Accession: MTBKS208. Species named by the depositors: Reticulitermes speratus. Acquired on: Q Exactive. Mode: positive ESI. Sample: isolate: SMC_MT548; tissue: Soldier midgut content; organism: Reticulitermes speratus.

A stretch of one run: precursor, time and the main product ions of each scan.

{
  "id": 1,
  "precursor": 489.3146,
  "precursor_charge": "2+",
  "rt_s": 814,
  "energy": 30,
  "peakList": {"89.061": 100, "133.086": 90, "177.113": 37, "87.045": 18, "102.068": 14, "73.029": 14, "149.118": 12, "80.055": 11, "91.591": 11, "131.070": 8, "124.081": 8, "134.090": 7, "283.176": 6, "221.139": 6, "155.099": 5, "124.583": 5, "199.127": 4, "222.143": 4, "219.123": 4, "757.161": 4, "175.097": 4, "214.544": 4, "188.879": 4, "256.181": 4, "89.256": 4, "90.064": 3, "180.626": 3}
}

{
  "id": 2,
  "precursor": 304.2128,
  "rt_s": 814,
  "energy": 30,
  "peakList": {"111.117": 100, "69.071": 29, "112.121": 8, "199.170": 7}
}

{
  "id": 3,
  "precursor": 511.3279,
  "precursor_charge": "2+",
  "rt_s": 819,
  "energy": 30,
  "peakList": {"89.061": 100, "133.086": 89, "177.113": 43, "91.595": 28, "149.118": 19, "102.068": 17, "87.045": 14, "221.138": 10, "305.014": 10, "173.185": 9, "73.029": 9, "362.468": 9, "154.208": 8, "272.784": 8, "88.115": 6}
}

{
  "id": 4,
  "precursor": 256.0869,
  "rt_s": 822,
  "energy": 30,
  "peakList": {"128.951": 100, "174.021": 99, "163.976": 75, "186.993": 50, "131.974": 45, "156.011": 44, "163.075": 38, "216.068": 37, "130.979": 36, "146.961": 32, "189.008": 25, "145.967": 24, "128.545": 24}
}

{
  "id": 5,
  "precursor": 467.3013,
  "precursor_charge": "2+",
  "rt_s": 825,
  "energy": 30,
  "peakList": {"89.061": 100, "133.086": 84, "177.113": 28, "87.045": 17, "102.068": 13, "149.118": 12, "73.029": 10, "221.139": 9, "80.055": 9, "107.071": 9, "124.081": 7, "155.099": 6, "131.071": 6, "283.176": 6, "146.094": 4, "90.064": 4, "87.081": 4, "91.595": 3, "159.102": 3, "134.090": 3, "73.065": 3, "696.629": 3, "371.235": 3, "164.105": 3, "327.200": 3, "91.590": 3, "249.690": 3, "327.029": 3}
}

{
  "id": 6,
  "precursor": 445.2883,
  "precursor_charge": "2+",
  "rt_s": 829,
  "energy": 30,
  "peakList": {"89.060": 100, "133.086": 70, "177.112": 31, "87.045": 13, "80.055": 13, "102.068": 10, "73.029": 10, "124.081": 9, "149.118": 9, "87.081": 7, "155.099": 7, "134.090": 7, "91.592": 6, "359.030": 5, "547.604": 4, "221.138": 4, "429.953": 4, "142.091": 4, "284.710": 4, "448.210": 4, "73.065": 4, "452.351": 4, "69.070": 3, "146.093": 3, "68.813": 3}
}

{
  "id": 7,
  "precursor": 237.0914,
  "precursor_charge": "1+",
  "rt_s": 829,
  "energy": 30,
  "peakList": {"125.003": 100, "152.998": 81, "106.993": 57, "134.987": 38, "97.008": 37, "167.050": 36, "177.034": 27, "195.044": 22, "111.985": 13, "111.024": 13, "237.092": 12, "174.022": 12, "149.024": 11, "139.055": 11, "130.980": 11, "149.039": 10, "156.011": 10, "78.998": 10, "179.144": 9, "209.097": 8, "216.068": 8, "172.043": 7, "70.958": 6, "191.037": 6, "146.974": 6, "148.990": 6, "90.977": 6, "88.969": 5}
}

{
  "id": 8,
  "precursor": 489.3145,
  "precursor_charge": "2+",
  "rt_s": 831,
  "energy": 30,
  "peakList": {"89.061": 100, "133.086": 85, "177.113": 33, "87.045": 14, "102.068": 13, "91.593": 12, "149.118": 11, "73.029": 10, "221.139": 9, "80.055": 8, "107.071": 7, "199.126": 6, "124.081": 5, "73.065": 5, "155.100": 5, "131.070": 4, "90.977": 4, "639.870": 4, "715.342": 4, "90.064": 4, "482.399": 4, "612.850": 4, "390.749": 3, "224.791": 3, "72.087": 3, "76.402": 3}
}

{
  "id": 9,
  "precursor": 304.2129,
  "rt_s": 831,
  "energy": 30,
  "peakList": {"111.117": 100, "69.071": 29, "112.121": 8, "199.170": 7, "71.050": 2}
}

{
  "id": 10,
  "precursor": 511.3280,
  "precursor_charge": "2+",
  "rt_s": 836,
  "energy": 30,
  "peakList": {"89.061": 100, "133.086": 78, "177.113": 36, "87.045": 20, "80.055": 14, "91.592": 11, "283.176": 10, "155.100": 10, "149.118": 9, "107.071": 9, "291.286": 8, "889.992": 8, "660.359": 8, "185.952": 7, "606.176": 7, "159.649": 6, "73.029": 6, "109.340": 6, "138.122": 6, "226.261": 6, "236.760": 6, "385.995": 6, "79.391": 6, "81.717": 6, "74.840": 5}
}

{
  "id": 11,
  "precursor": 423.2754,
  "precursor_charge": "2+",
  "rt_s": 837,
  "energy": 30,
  "peakList": {"89.060": 100, "133.086": 71, "91.593": 30, "177.112": 23, "149.117": 15, "90.977": 11, "102.068": 10, "87.044": 10, "149.024": 10, "684.246": 8, "597.615": 8, "747.967": 8, "642.945": 8, "73.029": 8, "227.198": 8, "328.871": 7, "104.980": 7, "74.424": 7, "69.555": 7, "76.118": 6}
}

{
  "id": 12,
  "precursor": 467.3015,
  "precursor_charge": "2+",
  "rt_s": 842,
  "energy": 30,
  "peakList": {"89.061": 100, "133.086": 89, "177.112": 29, "87.045": 18, "80.055": 13, "124.081": 13, "149.117": 12, "102.068": 12, "73.029": 10, "155.099": 10, "91.593": 7, "73.066": 6, "107.071": 6, "199.126": 5, "131.070": 5, "283.176": 5, "221.138": 4, "134.090": 4, "175.096": 4, "178.117": 3, "146.094": 3, "117.092": 3, "90.978": 3, "356.767": 3, "721.772": 3, "294.571": 3, "226.340": 3, "299.133": 3}
}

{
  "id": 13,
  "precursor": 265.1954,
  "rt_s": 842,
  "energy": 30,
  "peakList": {"97.008": 100, "139.073": 56, "127.073": 43, "139.055": 40, "84.960": 29, "181.102": 23, "163.029": 18, "78.998": 15, "90.977": 15, "59.050": 15, "222.962": 9, "148.118": 5, "215.025": 5, "87.045": 5, "225.101": 5, "61.888": 4, "83.993": 4, "54.021": 4, "53.950": 4, "53.002": 3}
}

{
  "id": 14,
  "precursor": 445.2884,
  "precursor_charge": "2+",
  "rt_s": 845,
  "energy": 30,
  "peakList": {"89.061": 100, "133.086": 78, "177.113": 29, "87.045": 13, "73.029": 11, "80.055": 10, "149.117": 10, "102.068": 10, "155.098": 9, "91.596": 8, "107.071": 7, "87.081": 6, "91.591": 6, "134.090": 6, "131.071": 6, "69.070": 5, "221.139": 5, "359.027": 5, "702.771": 4, "283.175": 4, "462.275": 4, "124.821": 4, "284.847": 4, "257.669": 4, "113.075": 4, "110.237": 4, "115.661": 4, "63.118": 3}
}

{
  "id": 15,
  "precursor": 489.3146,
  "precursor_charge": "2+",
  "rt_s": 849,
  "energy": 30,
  "peakList": {"89.061": 100, "133.086": 89, "177.112": 40, "87.045": 18, "149.117": 11, "102.068": 11, "91.591": 11, "80.055": 10, "73.029": 10, "124.081": 10, "131.071": 7, "221.138": 7, "155.099": 6, "283.177": 5, "73.065": 5, "107.071": 4, "90.064": 4, "770.109": 4, "146.094": 4, "239.150": 4, "778.206": 4, "291.828": 4, "653.875": 4, "366.761": 3, "155.602": 3, "185.294": 3, "164.105": 3, "134.090": 3}
}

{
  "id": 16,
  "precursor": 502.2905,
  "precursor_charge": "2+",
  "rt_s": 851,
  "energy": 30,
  "peakList": {"339.290": 100, "459.248": 79, "164.009": 75, "91.591": 62, "120.967": 55, "507.418": 18, "133.102": 18, "141.106": 17, "460.255": 17, "241.920": 17, "85.713": 15}
}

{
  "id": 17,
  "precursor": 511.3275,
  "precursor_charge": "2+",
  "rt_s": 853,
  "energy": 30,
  "peakList": {"89.061": 100, "133.086": 84, "177.112": 39, "184.074": 19, "87.045": 13, "124.081": 12, "149.118": 10, "768.169": 9, "73.029": 8, "117.092": 8, "740.283": 7, "95.201": 7, "234.650": 7, "116.466": 7, "203.084": 6, "76.481": 6, "155.100": 6}
}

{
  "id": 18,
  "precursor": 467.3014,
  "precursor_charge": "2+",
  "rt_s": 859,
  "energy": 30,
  "peakList": {"89.060": 100, "133.086": 85, "177.112": 31, "149.118": 13, "87.045": 13, "80.055": 12, "73.029": 11, "199.126": 9, "155.099": 9, "102.068": 8, "124.081": 7, "221.139": 6, "131.071": 6, "107.071": 5, "164.105": 5, "91.590": 5, "134.089": 4, "146.094": 4, "91.595": 4, "283.176": 4, "90.064": 4, "73.065": 3, "175.097": 3, "239.150": 3, "178.116": 3, "532.269": 3, "199.628": 3, "656.807": 3}
}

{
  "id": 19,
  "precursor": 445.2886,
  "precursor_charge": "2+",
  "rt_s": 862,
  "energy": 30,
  "peakList": {"89.061": 100, "133.086": 87, "177.112": 31, "87.045": 15, "149.118": 14, "91.592": 12, "73.029": 11, "221.139": 10, "134.090": 9, "102.068": 8, "124.081": 7, "69.070": 7, "87.081": 6, "90.064": 6, "73.065": 6, "359.028": 6, "855.197": 5, "155.099": 5, "821.787": 5, "232.656": 5, "107.071": 5, "358.984": 5, "297.703": 4, "341.695": 4, "83.453": 4, "118.061": 4, "80.055": 4, "87.113": 4}
}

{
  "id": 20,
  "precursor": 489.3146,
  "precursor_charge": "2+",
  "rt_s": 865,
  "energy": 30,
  "peakList": {"89.061": 100, "133.086": 82, "177.113": 30, "87.045": 15, "149.118": 15, "221.139": 12, "155.099": 11, "80.055": 10, "102.068": 10, "73.029": 10, "91.596": 8, "91.590": 7, "107.071": 6, "146.094": 6, "283.173": 5, "435.532": 5, "124.081": 4, "175.097": 4, "131.071": 4, "766.581": 4, "105.564": 4, "134.090": 4, "253.019": 4, "139.867": 4, "214.959": 3, "68.737": 3, "70.524": 3}
}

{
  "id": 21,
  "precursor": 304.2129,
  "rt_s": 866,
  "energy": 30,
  "peakList": {"111.117": 100, "69.071": 29, "112.121": 8, "199.170": 7}
}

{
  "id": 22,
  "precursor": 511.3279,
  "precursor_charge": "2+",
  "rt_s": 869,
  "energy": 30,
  "peakList": {"89.060": 100, "133.086": 76, "177.113": 30, "87.045": 21, "91.596": 13, "80.055": 11, "91.591": 11, "107.071": 10, "131.071": 9, "102.069": 8, "250.516": 8, "941.507": 7, "149.117": 7, "754.782": 7, "538.164": 6, "253.255": 6, "110.717": 6, "175.059": 5}
}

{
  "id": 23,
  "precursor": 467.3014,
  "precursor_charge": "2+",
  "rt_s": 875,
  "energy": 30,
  "peakList": {"89.061": 100, "133.086": 78, "177.112": 34, "87.045": 15, "102.068": 12, "80.055": 12, "149.118": 11, "73.029": 10, "221.139": 8, "155.099": 7, "124.081": 7, "134.089": 6, "91.595": 5, "131.071": 5, "283.176": 5, "107.071": 5, "146.094": 4, "199.125": 4, "90.063": 4, "117.092": 4, "73.066": 4, "587.338": 3, "265.168": 3, "327.198": 3, "509.663": 3, "154.960": 2, "314.848": 2, "180.116": 2}
}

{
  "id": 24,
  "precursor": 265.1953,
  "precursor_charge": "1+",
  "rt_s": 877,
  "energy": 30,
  "peakList": {"97.008": 100, "139.073": 50, "127.073": 40, "139.055": 35, "181.102": 20, "84.960": 19, "163.028": 17, "59.050": 15, "222.962": 12, "78.998": 12, "90.977": 11, "205.075": 8, "132.045": 6, "102.971": 6, "145.017": 6, "159.117": 5, "149.024": 5, "87.045": 5, "240.915": 5, "138.043": 4, "73.065": 4}
}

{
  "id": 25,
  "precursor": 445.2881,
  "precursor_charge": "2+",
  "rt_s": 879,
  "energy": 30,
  "peakList": {"89.061": 100, "133.086": 80, "177.112": 25, "149.118": 16, "102.068": 14, "91.593": 13, "80.055": 12, "87.045": 11, "155.099": 10, "221.139": 10, "199.126": 9, "73.029": 7, "146.094": 6, "164.105": 6, "90.064": 5, "107.071": 5, "134.089": 5, "121.123": 5, "160.433": 4, "131.071": 4, "69.071": 4, "149.558": 3, "93.244": 3, "90.632": 3, "177.401": 3, "64.831": 3}
}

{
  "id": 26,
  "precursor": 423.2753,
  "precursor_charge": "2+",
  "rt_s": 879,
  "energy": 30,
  "peakList": {"89.061": 100, "133.086": 84, "91.592": 31, "177.113": 23, "149.024": 17, "73.029": 14, "102.068": 12, "127.112": 12, "532.718": 11, "225.637": 11, "561.012": 11, "399.593": 10, "87.045": 10, "107.071": 9, "69.066": 9, "175.096": 9, "186.907": 9, "59.177": 8, "259.459": 8, "75.663": 7, "64.127": 7, "90.977": 7, "81.447": 7, "81.535": 7}
}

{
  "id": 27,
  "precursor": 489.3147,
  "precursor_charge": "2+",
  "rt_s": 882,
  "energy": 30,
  "peakList": {"89.060": 100, "133.086": 90, "177.113": 24, "87.045": 17, "149.117": 12, "91.595": 9, "73.029": 9, "124.081": 9, "102.068": 8, "80.056": 8, "221.139": 7, "131.071": 7, "146.094": 6, "134.090": 6, "283.176": 6, "90.064": 5, "155.099": 4, "107.071": 4, "164.106": 4, "416.183": 4, "167.078": 4, "577.345": 4, "356.723": 4, "115.076": 3, "99.043": 3, "85.796": 3, "282.615": 3, "327.198": 3}
}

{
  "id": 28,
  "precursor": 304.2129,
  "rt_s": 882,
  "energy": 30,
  "peakList": {"111.117": 100, "69.071": 29, "112.121": 8, "199.170": 7}
}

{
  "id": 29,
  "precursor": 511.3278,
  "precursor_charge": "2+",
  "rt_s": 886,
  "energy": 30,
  "peakList": {"89.061": 100, "133.086": 86, "91.593": 33, "177.113": 21, "87.045": 10, "73.029": 10, "149.118": 9, "80.055": 9, "386.403": 8, "161.941": 8, "336.027": 7, "134.090": 7, "133.583": 7, "83.723": 7, "91.682": 7, "543.831": 7}
}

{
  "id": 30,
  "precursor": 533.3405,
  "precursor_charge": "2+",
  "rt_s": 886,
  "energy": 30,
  "peakList": {"89.061": 100, "133.086": 88, "91.592": 64, "177.112": 53, "221.139": 29, "387.451": 17, "250.938": 17, "213.027": 17, "883.823": 17, "124.081": 16, "861.689": 16, "192.908": 16, "108.732": 16, "83.042": 15, "115.006": 15, "119.304": 14, "141.405": 14, "115.085": 13, "75.251": 13}
}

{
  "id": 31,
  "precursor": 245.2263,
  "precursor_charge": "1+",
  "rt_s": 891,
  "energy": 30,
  "peakList": {"84.961": 100, "163.028": 45, "145.017": 25, "205.075": 25, "143.997": 22, "102.971": 20, "125.987": 19, "186.045": 18, "181.038": 8, "120.981": 7, "161.970": 7, "223.086": 5, "114.957": 5, "245.227": 5, "204.017": 3, "123.117": 3, "204.055": 3, "129.055": 2, "101.060": 2, "158.012": 2, "98.050": 2, "67.055": 2}
}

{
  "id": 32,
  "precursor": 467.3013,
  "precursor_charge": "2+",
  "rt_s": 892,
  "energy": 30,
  "peakList": {"89.061": 100, "133.086": 79, "177.112": 29, "87.045": 15, "149.118": 13, "80.056": 10, "73.029": 9, "102.068": 7, "155.100": 7, "221.139": 6, "91.595": 6, "107.071": 6, "131.071": 5, "90.064": 5, "134.090": 5, "124.081": 3, "283.175": 3, "73.066": 3, "117.092": 3, "178.117": 3, "199.126": 3, "333.520": 3, "175.097": 3, "731.205": 3, "69.070": 3, "111.074": 3, "133.588": 3, "195.686": 3}
}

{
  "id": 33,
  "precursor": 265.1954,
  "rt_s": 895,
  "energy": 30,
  "peakList": {"97.008": 100, "139.073": 55, "127.073": 51, "139.055": 39, "84.960": 26, "163.028": 25, "181.102": 22, "59.050": 16, "78.998": 16, "90.978": 12, "222.962": 10, "87.045": 9, "149.024": 9, "205.074": 9, "225.102": 8, "135.004": 7, "132.045": 7, "164.014": 6, "145.017": 6, "93.017": 5, "86.069": 5, "54.913": 4, "76.921": 4}
}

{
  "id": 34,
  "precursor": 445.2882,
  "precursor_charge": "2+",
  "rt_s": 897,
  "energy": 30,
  "peakList": {"89.061": 100, "133.086": 80, "177.113": 19, "102.068": 15, "91.591": 13, "124.081": 12, "149.118": 12, "80.055": 11, "87.045": 10, "73.029": 10, "107.071": 8, "673.592": 5, "87.081": 5, "69.070": 5, "267.212": 4, "134.091": 4, "73.065": 4, "146.095": 4, "401.352": 4, "623.080": 4, "121.751": 4, "221.138": 4, "131.070": 4, "113.061": 4, "102.298": 4, "186.099": 4, "75.223": 3, "158.045": 3}
}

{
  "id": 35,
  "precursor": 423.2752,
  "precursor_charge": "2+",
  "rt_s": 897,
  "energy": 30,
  "peakList": {"133.086": 100, "89.061": 91, "177.112": 30, "90.978": 24, "87.045": 24, "91.594": 20, "124.081": 19, "149.023": 19, "102.068": 18, "149.117": 17, "569.740": 16, "453.610": 15, "127.112": 14, "201.036": 14, "771.780": 14, "100.957": 13, "187.825": 12, "222.123": 12, "336.875": 12, "145.260": 12, "62.023": 11, "96.581": 10}
}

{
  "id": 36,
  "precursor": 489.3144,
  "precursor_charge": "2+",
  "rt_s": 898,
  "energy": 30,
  "peakList": {"89.061": 100, "133.086": 84, "177.113": 32, "87.045": 16, "102.068": 14, "80.055": 11, "149.118": 11, "73.029": 9, "90.064": 8, "107.071": 7, "134.090": 7, "91.593": 6, "124.081": 6, "221.139": 6, "283.175": 4, "131.071": 4, "328.854": 4, "344.621": 4, "265.167": 4, "791.778": 4, "954.264": 4, "749.988": 4, "178.899": 4, "304.185": 4, "371.014": 3, "391.476": 3, "239.151": 3, "155.100": 3}
}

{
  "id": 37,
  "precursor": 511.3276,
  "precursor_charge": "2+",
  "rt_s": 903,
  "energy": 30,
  "peakList": {"89.061": 100, "133.086": 79, "177.113": 31, "87.045": 16, "91.594": 14, "80.056": 13, "199.126": 11, "184.074": 11, "104.107": 11, "263.961": 9, "73.029": 9, "97.589": 8, "149.117": 8, "109.843": 7, "102.068": 7, "143.249": 7, "112.702": 7, "86.131": 7, "123.386": 6, "179.235": 6}
}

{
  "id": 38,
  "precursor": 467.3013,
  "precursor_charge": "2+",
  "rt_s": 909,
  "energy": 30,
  "peakList": {"89.060": 100, "133.086": 87, "177.112": 26, "87.045": 14, "73.029": 12, "80.055": 11, "102.068": 11, "149.118": 10, "155.099": 10, "91.596": 8, "124.081": 7, "221.139": 7, "134.090": 5, "107.071": 5, "91.589": 4, "199.128": 4, "73.065": 4, "146.094": 4, "131.071": 4, "203.129": 4, "327.200": 3, "283.177": 3, "164.105": 3, "239.150": 3, "396.580": 3, "111.073": 3, "599.308": 3, "90.977": 3}
}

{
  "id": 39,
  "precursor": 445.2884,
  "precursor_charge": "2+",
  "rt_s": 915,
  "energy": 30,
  "peakList": {"89.061": 100, "133.086": 89, "177.112": 32, "91.594": 17, "87.045": 16, "80.055": 16, "221.139": 12, "149.118": 12, "87.081": 9, "73.029": 8, "283.177": 7, "124.081": 7, "134.090": 7, "155.099": 7, "107.071": 7, "90.064": 6, "102.069": 6, "359.030": 5, "592.906": 5, "73.065": 5, "265.164": 5, "271.962": 5, "69.218": 4, "79.302": 4, "80.222": 4, "121.335": 4, "72.816": 4}
}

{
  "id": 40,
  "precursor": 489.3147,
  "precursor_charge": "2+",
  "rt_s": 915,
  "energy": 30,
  "peakList": {"89.061": 100, "133.086": 86, "177.112": 29, "87.045": 17, "149.117": 15, "102.068": 12, "91.591": 10, "131.071": 10, "80.055": 8, "73.029": 7, "124.081": 7, "73.066": 7, "90.064": 6, "265.164": 6, "199.126": 5, "283.178": 4, "555.746": 4, "280.561": 4, "107.071": 4, "944.421": 4, "689.222": 4, "221.139": 4, "134.090": 3, "155.100": 3, "819.423": 3, "450.694": 3, "97.064": 3, "71.322": 3}
}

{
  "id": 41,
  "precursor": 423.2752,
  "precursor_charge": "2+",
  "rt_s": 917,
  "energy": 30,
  "peakList": {"89.061": 100, "133.086": 70, "177.112": 28, "91.591": 21, "155.099": 15, "73.029": 13, "102.068": 13, "590.493": 12, "446.275": 11, "149.023": 11, "124.081": 11, "405.019": 11, "90.977": 10, "165.080": 10, "342.358": 10, "149.117": 10, "186.797": 10, "104.298": 9, "137.390": 9, "69.071": 9, "127.112": 9, "115.806": 9, "87.835": 9, "177.668": 9, "129.673": 9, "113.021": 8, "138.754": 8, "60.303": 8}
}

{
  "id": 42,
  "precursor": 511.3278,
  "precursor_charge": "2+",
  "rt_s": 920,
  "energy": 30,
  "peakList": {"89.061": 100, "133.086": 92, "177.113": 31, "134.089": 15, "149.117": 14, "91.592": 12, "87.045": 12, "73.029": 10, "369.288": 10, "80.055": 9, "109.540": 9, "102.068": 8, "106.875": 8, "892.600": 8, "712.613": 7, "199.159": 7, "153.825": 7, "80.859": 6}
}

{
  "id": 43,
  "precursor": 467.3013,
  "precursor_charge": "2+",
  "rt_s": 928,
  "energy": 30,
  "peakList": {"89.061": 100, "133.086": 88, "177.112": 35, "87.045": 19, "73.029": 15, "102.068": 14, "149.117": 12, "91.593": 11, "283.175": 9, "124.081": 9, "80.055": 7, "107.071": 7, "131.070": 7, "221.139": 5, "155.099": 5, "134.089": 4, "117.092": 4, "90.064": 4, "265.163": 4, "186.118": 4, "199.126": 3, "287.877": 3, "129.148": 3, "347.449": 3, "486.638": 3, "297.235": 3, "219.061": 3, "87.081": 3}
}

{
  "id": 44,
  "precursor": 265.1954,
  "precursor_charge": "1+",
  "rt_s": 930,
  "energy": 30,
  "peakList": {"97.008": 100, "139.073": 46, "127.073": 41, "139.055": 34, "84.960": 24, "181.102": 18, "59.050": 17, "163.029": 15, "90.977": 13, "78.998": 12, "149.023": 10, "205.075": 8, "145.017": 8, "87.045": 8, "222.962": 8, "135.003": 7, "132.045": 6, "164.015": 5, "57.070": 5, "59.903": 4, "61.898": 4}
}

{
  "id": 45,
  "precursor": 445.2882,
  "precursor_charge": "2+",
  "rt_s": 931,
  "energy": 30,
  "peakList": {"89.061": 100, "133.086": 83, "177.112": 31, "87.045": 19, "102.068": 13, "149.118": 13, "73.029": 12, "124.081": 12, "80.056": 9, "91.593": 8, "221.139": 8, "73.065": 8, "87.081": 7, "155.100": 6, "164.105": 6, "107.071": 6, "309.661": 5, "134.090": 5, "423.033": 4, "121.123": 4, "371.833": 4, "185.650": 4, "495.125": 4, "131.071": 4, "131.109": 4, "94.643": 4}
}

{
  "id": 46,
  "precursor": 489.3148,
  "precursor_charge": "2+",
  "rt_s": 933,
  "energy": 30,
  "peakList": {"89.060": 100, "133.086": 88, "177.113": 35, "87.045": 21, "149.118": 12, "73.029": 11, "124.081": 11, "102.068": 10, "80.055": 9, "131.070": 9, "91.593": 7, "283.176": 5, "221.138": 5, "459.304": 5, "155.099": 5, "265.166": 5, "199.125": 5, "164.105": 5, "146.094": 4, "289.388": 4, "132.772": 4, "273.666": 4, "451.025": 4, "178.116": 4, "605.648": 4, "313.863": 4, "265.655": 4, "204.217": 4}
}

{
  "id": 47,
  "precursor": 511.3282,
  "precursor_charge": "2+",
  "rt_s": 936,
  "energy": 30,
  "peakList": {"89.061": 100, "133.086": 92, "177.112": 35, "87.045": 17, "149.117": 16, "91.593": 14, "107.071": 13, "199.126": 9, "350.092": 9, "175.097": 9, "778.217": 8, "625.537": 8, "567.712": 8, "299.177": 8, "80.056": 8, "754.610": 7, "102.068": 7, "834.323": 7, "153.652": 7, "73.029": 7, "158.218": 6, "155.100": 6, "124.081": 6, "139.027": 6, "161.027": 6, "112.309": 6, "75.620": 6}
}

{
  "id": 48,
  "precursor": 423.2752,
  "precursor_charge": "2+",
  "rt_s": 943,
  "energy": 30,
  "peakList": {"89.060": 100, "133.087": 73, "91.594": 36, "177.113": 25, "149.024": 16, "102.068": 15, "80.055": 14, "90.977": 13, "720.270": 11, "478.853": 11, "379.916": 10, "403.500": 10, "161.207": 10, "87.045": 10, "421.544": 10, "69.785": 9, "182.932": 9, "413.614": 9, "66.302": 9, "125.566": 9, "99.766": 8, "70.879": 8}
}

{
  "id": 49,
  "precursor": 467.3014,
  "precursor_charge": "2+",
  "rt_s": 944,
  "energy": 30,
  "peakList": {"89.061": 100, "133.086": 87, "177.113": 41, "102.068": 19, "87.045": 16, "80.055": 15, "149.117": 13, "91.593": 12, "73.029": 9, "124.081": 7, "134.090": 6, "107.071": 6, "155.099": 6, "221.139": 5, "199.126": 5, "146.094": 5, "90.064": 5, "73.066": 4, "131.071": 4, "265.165": 4, "441.700": 3, "202.825": 3, "178.251": 3, "117.092": 3, "163.115": 3, "89.132": 2, "87.081": 2, "144.702": 2}
}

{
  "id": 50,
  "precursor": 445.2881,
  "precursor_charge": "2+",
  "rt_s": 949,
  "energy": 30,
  "peakList": {"89.061": 100, "133.086": 88, "177.112": 33, "149.117": 13, "91.594": 12, "80.055": 11, "87.045": 11, "124.081": 10, "73.029": 10, "102.068": 9, "221.139": 8, "155.099": 8, "134.089": 7, "146.094": 6, "87.081": 6, "360.029": 6, "150.467": 6, "359.028": 5, "90.064": 5, "205.940": 4, "281.745": 4, "151.959": 4, "193.671": 4, "69.524": 4, "87.466": 4}
}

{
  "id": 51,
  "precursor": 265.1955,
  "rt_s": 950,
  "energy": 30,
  "peakList": {"97.008": 100, "127.073": 62, "139.073": 62, "84.960": 41, "139.055": 30, "163.028": 24, "59.050": 22, "181.102": 17, "149.024": 14, "78.998": 12, "225.102": 12, "87.045": 11, "205.076": 10, "90.977": 10, "102.971": 8, "222.962": 8, "181.039": 8, "145.018": 7, "164.966": 5, "75.036": 5, "63.889": 5, "73.931": 5, "101.060": 5, "66.912": 4, "65.020": 4}
}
